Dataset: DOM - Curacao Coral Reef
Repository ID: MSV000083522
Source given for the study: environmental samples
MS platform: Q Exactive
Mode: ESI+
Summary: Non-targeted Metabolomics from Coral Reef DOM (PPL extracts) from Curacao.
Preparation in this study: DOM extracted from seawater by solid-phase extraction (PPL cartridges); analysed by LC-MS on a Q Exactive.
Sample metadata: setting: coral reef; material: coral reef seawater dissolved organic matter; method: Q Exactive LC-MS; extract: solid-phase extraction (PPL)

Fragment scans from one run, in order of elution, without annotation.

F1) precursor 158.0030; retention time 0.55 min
strong: [97.0077 106.9920 125.0025]
medium: [78.9972]
weak: [111.9683 130.0169 148.0184 158.0029]

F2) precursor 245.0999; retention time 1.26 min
strong: [245.0997]
weak: [81.0705 86.0604 86.0968 97.0645 98.0964 100.1125 110.0601 111.0441 114.0548 125.0597 126.0554 128.0698 138.0545 156.0653 167.0825 168.0665 185.0930 201.1032 227.1045 227.1401 227.1839]

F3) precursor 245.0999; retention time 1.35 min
strong: [245.0996]
weak: [81.0701 82.0380 83.0494 84.0446 85.0285 95.0490 97.0285 107.0492 109.0647 110.0606 111.0441 114.0553 114.9187 121.0647 121.1012 123.0806 124.0753 126.0550 144.9581 209.1167 227.1823]

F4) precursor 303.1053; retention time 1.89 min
strong: [303.1048]
weak: [83.0492 84.0446 84.0808 86.0601 86.1085 97.0285 102.0551 105.0699 112.0754 125.0598 130.0502 148.0595 152.0710 163.0760 167.0818 180.1010 211.1098 243.1347 285.1211 285.1533]

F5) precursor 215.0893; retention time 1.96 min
strong: [215.0898]
weak: [81.0702 83.0494 84.0447 95.0493 95.0854 97.0652 104.0709 107.0497 109.0648 111.0446 113.0595 123.0807 128.0707 128.1074 137.0598 151.0756 155.0707 156.0814 169.0860 197.0809 198.1137]

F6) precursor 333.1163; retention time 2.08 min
strong: [333.1147]
weak: [81.0336 85.0285 90.0698 111.0444 112.0870 119.0858 137.0592 149.0592 170.0809 204.8684 254.1196 289.1530 301.1375 315.0963 315.1322]

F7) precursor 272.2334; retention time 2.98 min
strong: [100.1121 227.1755]
medium: [209.1650]

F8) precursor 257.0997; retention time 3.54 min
strong: [257.1000]
weak: [95.0857 105.0700 107.0857 109.0648 123.0445 123.0804 133.1012 137.0599 147.0807 151.0754 161.0965 165.0915 175.1120 179.0707 179.1068 193.0853 211.0969 221.1177 225.1236 239.0917 240.1229]

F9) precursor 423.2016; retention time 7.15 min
strong: [93.0699 105.0699 119.0854 133.1009 145.1015 157.1013 159.0802 165.0909 173.0966 183.1171 211.1119 215.1067 239.1067 271.1330 285.1485 295.1333 327.1608 345.1701 355.1541 373.1658 391.1755 405.1942]

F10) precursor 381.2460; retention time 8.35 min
strong: [381.2474]
medium: [79.0546 81.0700 91.0540 93.0699 95.0856 97.0650 105.0699 107.0856 109.0649 109.1011 119.0856 121.1010 123.0805 131.0855 133.1014 137.0962 145.1011 147.0810 159.1171 161.0963 177.1270]

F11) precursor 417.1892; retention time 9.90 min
strong: [417.1842]
medium: [81.0701 85.0645 91.0544 93.0694 95.0858 105.0695 107.0856 109.0643 109.1008 119.0859 121.1004 131.0848 133.1014 135.0807 145.1007 159.1158 160.0751 171.1156]
weak: [79.0541 121.0643 157.1003]

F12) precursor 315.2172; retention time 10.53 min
strong: [81.0702 91.0542 93.0699 95.0856 105.0700 107.0858 109.1014 119.0855 121.1012 125.0598 133.1013 135.0805 145.1014 153.0546 157.1009 159.1172 171.1170 255.1741 269.1895 283.1696 283.2460 297.1858]
